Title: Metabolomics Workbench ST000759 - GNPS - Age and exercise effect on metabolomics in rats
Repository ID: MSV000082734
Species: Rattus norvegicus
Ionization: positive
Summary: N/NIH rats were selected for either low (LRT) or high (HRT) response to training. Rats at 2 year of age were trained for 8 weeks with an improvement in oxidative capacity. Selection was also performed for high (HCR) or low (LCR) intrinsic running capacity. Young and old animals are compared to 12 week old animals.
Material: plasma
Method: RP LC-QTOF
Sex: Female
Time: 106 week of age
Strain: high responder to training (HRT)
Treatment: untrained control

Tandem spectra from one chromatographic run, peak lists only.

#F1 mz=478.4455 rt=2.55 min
1) 88.076	1
2) 88.114	85
3) 418.195	4
4) 443.346	3
5) 478.447	100

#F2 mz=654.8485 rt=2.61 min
1) 337.024	5
2) 393.086	4
3) 469.116	3
4) 525.179	14
5) 526.183	3
6) 581.241	50
7) 582.246	14
8) 637.304	100
9) 638.309	46

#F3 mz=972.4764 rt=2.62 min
1) 525.178	2
2) 581.241	17
3) 637.303	100
4) 638.309	2
5) 654.330	29
6) 972.478	24

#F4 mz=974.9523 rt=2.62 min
1) 525.181	2
2) 581.236	19
3) 582.250	2
4) 583.256	1
5) 637.303	100
6) 638.306	9
7) 639.306	6
8) 640.310	4
9) 641.306	2
10) 654.328	20
11) 655.320	1
12) 655.338	2
13) 656.330	2
14) 659.283	72
15) 660.293	2
16) 966.446	3
17) 974.954	74

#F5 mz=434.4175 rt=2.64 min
1) 59.061	2
2) 88.113	100
3) 161.130	2
4) 175.146	2
5) 280.180	1
6) 378.093	1
7) 416.323	6
8) 417.231	5
9) 417.327	2
10) 434.423	79

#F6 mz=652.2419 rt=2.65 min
1) 184.077	10
2) 579.214	5
3) 635.289	100
4) 637.297	3
5) 643.318	4
6) 644.285	2
7) 644.325	2

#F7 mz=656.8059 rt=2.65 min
1) 337.024	3
2) 338.024	2
3) 393.083	3
4) 394.088	2
5) 395.091	2
6) 471.121	1
7) 525.179	9
8) 526.185	4
9) 527.185	7
10) 581.241	34
11) 582.242	9
12) 583.249	37
13) 584.242	1
14) 637.304	100
15) 638.302	4
16) 639.310	97
17) 640.314	5
18) 648.297	4
19) 654.330	13
20) 656.808	35

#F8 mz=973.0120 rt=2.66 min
1) 525.179	2
2) 581.241	16
3) 582.244	7
4) 637.303	100
5) 638.307	53
6) 654.329	28
7) 655.333	15

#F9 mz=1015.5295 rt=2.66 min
1) 102.128	2
2) 376.319	2
3) 377.319	3
4) 379.282	6
5) 485.349	2
6) 581.242	4
7) 582.256	1
8) 637.305	24
9) 638.306	19
10) 639.324	5
11) 654.310	2
12) 654.334	2
13) 655.341	4
14) 656.352	2
15) 659.286	100
16) 660.286	4
17) 661.291	3
18) 736.399	4
19) 737.415	5
20) 738.415	8
21) 739.429	12
22) 740.438	2
23) 851.249	3
24) 895.241	2
25) 955.375	2
26) 975.931	2
27) 976.435	1
28) 976.918	1

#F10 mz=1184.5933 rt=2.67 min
1) 119.086	3
2) 263.127	1
3) 307.118	2
4) 397.200	5
5) 411.180	3
6) 531.273	100
7) 548.299	9
8) 581.241	1
9) 637.304	16
10) 654.329	5
11) 1184.596	53

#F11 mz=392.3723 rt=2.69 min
1) 57.077	2
2) 71.086	2
3) 72.093	1
4) 88.114	3
5) 89.059	4
6) 113.132	3
7) 122.029	2
8) 133.086	2
9) 149.024	100
10) 150.027	53
11) 151.097	8
12) 167.032	11
13) 168.038	10
14) 196.144	1
15) 207.105	1
16) 261.146	2
17) 262.154	6
18) 271.942	15
19) 279.165	5
20) 280.154	7
21) 280.175	2
22) 309.153	2
23) 309.190	4
24) 331.994	2
25) 334.204	2
26) 344.213	2
27) 347.318	4
28) 392.372	91

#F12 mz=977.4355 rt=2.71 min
1) 104.107	7
2) 341.134	18
3) 341.156	12
4) 341.247	60
5) 341.260	31
6) 369.306	45
7) 532.284	15
8) 553.254	24
9) 637.303	34
10) 638.307	8
11) 659.251	26
12) 659.284	100
13) 675.258	35
14) 696.357	9
15) 863.187	39
16) 917.266	40
17) 933.258	20
18) 977.442	89

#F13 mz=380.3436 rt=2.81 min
1) 84.083	3
2) 88.112	7
3) 89.061	5
4) 102.131	37
5) 133.089	17
6) 143.084	3
7) 151.087	3
8) 151.099	3
9) 168.103	4
10) 181.086	15
11) 195.119	42
12) 195.141	3
13) 214.956	5
14) 215.956	5
15) 259.948	17
16) 279.090	16
17) 280.092	4
18) 297.202	4
19) 317.317	10
20) 320.177	11
21) 338.165	6
22) 345.192	4
23) 363.228	3
24) 363.314	100
25) 380.344	91

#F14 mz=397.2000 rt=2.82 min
1) 69.037	1
2) 88.116	2
3) 91.056	2
4) 100.114	2
5) 107.094	1
6) 119.087	49
7) 133.064	1
8) 133.077	1
9) 135.083	7
10) 156.093	2
11) 177.097	1
12) 179.116	1
13) 207.104	1
14) 256.968	4
15) 263.124	24
16) 309.032	2
17) 397.201	100

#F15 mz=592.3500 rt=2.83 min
1) 59.064	4
2) 69.074	1
3) 119.088	2
4) 143.144	2
5) 244.988	1
6) 321.028	8
7) 377.093	38
8) 377.124	2
9) 397.202	1
10) 433.152	100
11) 531.277	3
12) 533.268	1
13) 533.285	1
14) 534.336	1
15) 557.445	4
16) 575.286	11
17) 575.334	1
18) 575.465	3

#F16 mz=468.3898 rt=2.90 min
1) 71.086	1
2) 88.118	1
3) 89.063	9
4) 111.119	1
5) 133.086	10
6) 177.112	3
7) 195.122	3
8) 239.154	2
9) 283.174	50
10) 415.366	1
11) 425.303	8
12) 450.332	6
13) 451.357	8
14) 451.377	5
15) 466.873	1
16) 468.387	100

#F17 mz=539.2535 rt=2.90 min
1) 104.106	4
2) 105.108	1
3) 107.049	4
4) 115.058	1
5) 116.061	1
6) 117.074	1
7) 121.067	1
8) 131.050	2
9) 131.085	3
10) 133.067	1
11) 141.069	1
12) 144.056	2
13) 145.066	1
14) 147.076	2
15) 159.080	26
16) 175.013	7
17) 184.074	9
18) 185.077	3
19) 231.079	6
20) 253.123	3
21) 282.056	1
22) 375.007	1
23) 477.241	1
24) 479.259	1
25) 483.191	13
26) 521.375	6
27) 521.396	4
28) 539.255	100

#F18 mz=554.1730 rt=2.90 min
1) 89.060	5
2) 177.112	4
3) 184.071	5
4) 207.035	13
5) 223.065	19
6) 267.000	26
7) 281.049	23
8) 297.081	7
9) 299.288	5
10) 327.193	8
11) 355.069	79
12) 371.101	100
13) 371.123	4
14) 419.183	9
15) 420.188	20
16) 445.126	5
17) 519.142	14
18) 537.140	12
19) 537.436	46
20) 552.490	6
21) 554.177	28

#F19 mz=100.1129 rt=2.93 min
1) 53.041	4
2) 55.058	100
3) 58.069	3
4) 67.057	2
5) 79.061	1
6) 83.088	79
7) 100.115	90

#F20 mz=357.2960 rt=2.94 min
1) 59.064	11
2) 83.088	11
3) 88.114	79
4) 89.117	8
5) 102.129	20
6) 121.100	8
7) 127.094	16
8) 130.884	6
9) 135.119	22
10) 148.899	15
11) 149.133	6
12) 163.147	13
13) 190.943	21
14) 203.071	17
15) 236.924	16
16) 247.240	42
17) 265.258	25
18) 268.993	8
19) 283.256	14
20) 296.958	25
21) 297.132	6
22) 298.173	9
23) 338.985	6
24) 339.284	55
25) 339.296	15
26) 340.198	9
27) 340.352	9
28) 357.298	100

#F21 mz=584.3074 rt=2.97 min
1) 88.115	6
2) 100.111	3
3) 107.048	2
4) 119.087	2
5) 133.091	5
6) 157.094	1
7) 159.083	8
8) 175.014	2
9) 197.134	1
10) 219.178	4
11) 231.071	4
12) 231.089	2
13) 253.127	3
14) 351.189	3
15) 373.112	2
16) 483.173	6
17) 497.268	2
18) 507.317	2
19) 523.951	5
20) 524.116	6
21) 539.253	59
22) 549.452	4
23) 549.488	1
24) 552.268	1
25) 584.311	100

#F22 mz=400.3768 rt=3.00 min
1) 88.113	16
2) 311.294	76
3) 365.340	1
4) 383.274	1
5) 400.376	100

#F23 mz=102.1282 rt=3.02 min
1) 57.072	1
2) 58.069	2
3) 60.048	45
4) 60.084	33
5) 74.099	1
6) 102.129	100

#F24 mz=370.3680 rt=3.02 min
1) 83.087	5
2) 88.077	5
3) 88.114	100
4) 100.113	6
5) 135.122	1
6) 173.126	1
7) 317.319	1
8) 325.268	1
9) 325.287	2
10) 329.238	8
11) 329.254	1
12) 335.299	4
13) 353.245	2
14) 353.303	3
15) 370.363	30

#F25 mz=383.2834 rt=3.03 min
1) 88.113	2
2) 100.112	3
3) 101.111	1
4) 135.114	1
5) 309.203	2
6) 322.991	1
7) 323.224	100
8) 341.239	3

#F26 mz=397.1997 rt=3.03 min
1) 88.115	2
2) 117.074	2
3) 119.087	37
4) 133.058	3
5) 135.082	3
6) 145.113	3
7) 161.097	4
8) 171.118	6
9) 173.099	5
10) 263.124	16
11) 263.135	5
12) 285.164	5
13) 397.197	100

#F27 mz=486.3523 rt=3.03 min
1) 88.112	66
2) 100.113	30
3) 163.077	8
4) 307.251	14
5) 324.228	11
6) 399.241	19
7) 408.329	6
8) 426.228	19
9) 426.278	35
10) 426.349	6
11) 442.172	13
12) 469.265	13
13) 486.355	100

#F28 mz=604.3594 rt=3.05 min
1) 59.062	1
2) 74.097	9
3) 74.109	1
4) 88.114	5
5) 119.082	1
6) 440.209	3
7) 449.183	2
8) 484.176	13
9) 485.198	4
10) 487.269	2
11) 531.247	4
12) 531.267	14
13) 544.130	5
14) 544.177	5
15) 544.211	4
16) 544.242	3
17) 544.270	1
18) 544.300	1
19) 546.350	14
20) 586.483	3
21) 587.314	37
22) 587.427	5
23) 604.359	100

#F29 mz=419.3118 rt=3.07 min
1) 57.076	3
2) 71.089	4
3) 85.105	6
4) 89.115	3
5) 127.148	6
6) 149.024	21
7) 167.028	1
8) 235.118	1
9) 309.210	36
10) 323.216	10
11) 336.122	3
12) 359.206	10
13) 363.178	2
14) 381.289	3
15) 383.244	14
16) 384.315	2
17) 401.324	2
18) 402.350	7
19) 419.311	100

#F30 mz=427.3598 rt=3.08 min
1) 59.062	3
2) 59.069	3
3) 82.945	3
4) 88.114	3
5) 100.111	5
6) 101.116	4
7) 165.164	2
8) 175.040	4
9) 175.049	4
10) 239.157	2
11) 293.238	10
12) 307.248	100
13) 325.263	9
14) 345.201	12
15) 367.265	20
16) 367.286	15
17) 367.307	18
18) 371.201	14
19) 409.258	4
20) 409.281	19

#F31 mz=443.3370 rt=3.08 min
1) 309.211	16
2) 323.226	100
3) 341.236	3
4) 383.245	21

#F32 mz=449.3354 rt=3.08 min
1) 59.065	30
2) 104.993	8
3) 117.014	2
4) 137.018	2
5) 147.024	1
6) 165.036	1
7) 243.019	5
8) 315.220	4
9) 315.239	2
10) 323.224	7
11) 329.243	2
12) 341.304	1
13) 348.181	4
14) 350.340	2
15) 367.282	100
16) 389.236	6
17) 389.261	32
18) 405.266	5
19) 414.293	3
20) 432.344	4

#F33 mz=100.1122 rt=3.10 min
1) 53.043	2
2) 53.050	1
3) 54.892	3
4) 55.058	100
5) 58.068	2
6) 83.088	82
7) 100.114	83

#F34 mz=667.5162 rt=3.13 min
1) 309.209	19
2) 323.225	21
3) 383.246	4
4) 607.495	19
5) 667.515	100

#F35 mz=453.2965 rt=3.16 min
1) 57.075	1
2) 71.088	2
3) 95.087	1
4) 107.965	1
5) 109.003	2
6) 127.016	5
7) 165.032	4
8) 169.021	1
9) 183.043	1
10) 253.250	1
11) 271.270	2
12) 326.251	2
13) 327.288	100
14) 368.295	4
15) 393.182	1
16) 435.285	60
17) 453.298	29

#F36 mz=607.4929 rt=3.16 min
1) 262.989	1
2) 323.227	100
3) 341.236	2
4) 367.289	2
5) 487.216	3
6) 547.250	2
7) 547.272	1
8) 607.499	74

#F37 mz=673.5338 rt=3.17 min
1) 315.226	2
2) 329.243	100
3) 367.282	19
4) 389.263	5
5) 613.503	7
6) 673.531	63

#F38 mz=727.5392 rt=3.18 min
1) 309.210	12
2) 323.225	14
3) 383.251	9
4) 443.265	17
5) 607.495	17
6) 667.516	100
7) 727.540	13

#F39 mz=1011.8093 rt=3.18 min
1) 309.209	4
2) 383.247	2
3) 401.258	1
4) 635.492	2
5) 653.504	3
6) 667.518	81
7) 727.540	11
8) 951.703	1
9) 951.788	2
10) 1011.807	100

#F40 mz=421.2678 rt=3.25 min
1) 59.066	3
2) 88.078	5
3) 88.113	23
4) 113.000	16
5) 169.025	97
6) 240.985	4
7) 256.967	10
8) 257.003	17
9) 300.993	13
10) 309.212	5
11) 313.998	10
12) 321.141	4
13) 322.313	5
14) 325.045	7
15) 326.045	8
16) 336.177	3
17) 336.187	4
18) 338.957	2
19) 338.972	11
20) 339.214	7
21) 361.048	4
22) 361.224	4
23) 363.249	3
24) 379.239	3
25) 385.316	3
26) 386.328	5
27) 404.151	6
28) 421.269	100

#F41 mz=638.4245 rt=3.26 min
1) 59.063	17
2) 354.190	1
3) 582.254	1
4) 621.292	1
5) 638.426	100

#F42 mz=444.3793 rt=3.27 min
1) 59.064	50
2) 59.085	1
3) 88.115	2
4) 100.110	1
5) 102.129	2
6) 121.069	1
7) 131.083	1
8) 165.091	1
9) 185.121	1
10) 199.076	1
11) 257.251	1
12) 310.209	1
13) 315.183	1
14) 323.226	1
15) 324.230	11
16) 384.249	4
17) 384.282	4
18) 409.360	1
19) 427.299	2
20) 427.316	4
21) 427.358	1
22) 444.380	100

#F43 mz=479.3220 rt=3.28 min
1) 59.063	4
2) 88.114	100
3) 89.116	23
4) 461.376	1
5) 479.328	14

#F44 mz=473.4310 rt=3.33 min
1) 59.063	7
2) 88.114	20
3) 301.144	2
4) 353.233	4
5) 413.266	100
6) 473.432	23

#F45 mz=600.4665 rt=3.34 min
1) 89.061	1
2) 104.107	1
3) 133.062	1
4) 133.086	4
5) 177.091	9
6) 177.109	3
7) 221.137	1
8) 221.185	1
9) 265.161	1
10) 309.183	1
11) 327.202	1
12) 371.238	1
13) 397.249	1
14) 415.251	20
15) 541.326	9
16) 583.435	2
17) 598.520	1
18) 600.463	100

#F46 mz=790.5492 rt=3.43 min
1) 124.999	1
2) 177.091	1
3) 184.073	14
4) 772.546	24
5) 790.554	100

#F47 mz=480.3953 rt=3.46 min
1) 88.081	1
2) 88.114	73
3) 89.064	1
4) 89.117	28
5) 90.094	1
6) 90.120	4
7) 133.086	1
8) 177.087	1
9) 239.149	2
10) 297.085	1
11) 313.304	1
12) 318.320	1
13) 357.339	1
14) 371.108	1
15) 393.205	2
16) 403.353	1
17) 417.364	1
18) 420.210	1
19) 420.241	1
20) 427.363	1
21) 435.380	1
22) 445.368	3
23) 462.299	1
24) 462.371	2
25) 463.132	1
26) 463.351	1
27) 463.386	15
28) 480.394	100

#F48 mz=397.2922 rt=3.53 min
1) 59.064	1
2) 84.085	2
3) 88.072	2
4) 88.114	26
5) 100.115	3
6) 102.127	2
7) 119.087	9
8) 135.079	1
9) 155.032	7
10) 155.087	1
11) 173.040	15
12) 197.130	1
13) 199.112	2
14) 216.954	2
15) 276.955	2
16) 285.170	14
17) 296.165	5
18) 296.206	2
19) 310.139	2
20) 323.228	5
21) 337.100	3
22) 337.245	13
23) 338.962	4
24) 351.324	2
25) 378.923	1
26) 379.283	1
27) 380.222	2
28) 397.292	100

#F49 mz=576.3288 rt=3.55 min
1) 88.113	1
2) 100.114	1
3) 119.086	28
4) 133.064	7
5) 133.083	1
6) 199.108	2
7) 233.186	1
8) 235.149	1
9) 243.102	2
10) 263.126	5
11) 277.213	1
12) 307.119	3
13) 361.100	1
14) 364.176	2
15) 397.200	18
16) 411.179	5
17) 414.275	2
18) 417.157	1
19) 420.222	2
20) 478.325	1
21) 515.943	2
22) 523.463	2
23) 531.272	100
24) 540.212	2
25) 559.291	8
26) 559.374	7
27) 559.452	5
28) 576.327	85

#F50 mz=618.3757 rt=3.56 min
1) 88.113	23
2) 119.084	1
3) 228.266	1
4) 397.199	1
5) 413.270	1
6) 531.284	1
7) 558.154	1
8) 558.226	1
9) 559.168	2
10) 573.334	1
11) 616.438	1
12) 618.375	100

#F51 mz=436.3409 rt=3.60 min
1) 57.072	1
2) 71.087	2
3) 88.112	1
4) 113.133	4
5) 121.028	1
6) 149.023	60
7) 167.034	11
8) 261.147	3
9) 279.159	10
10) 391.283	68
11) 401.303	1
12) 401.339	1
13) 419.322	1
14) 419.373	5
15) 436.341	100
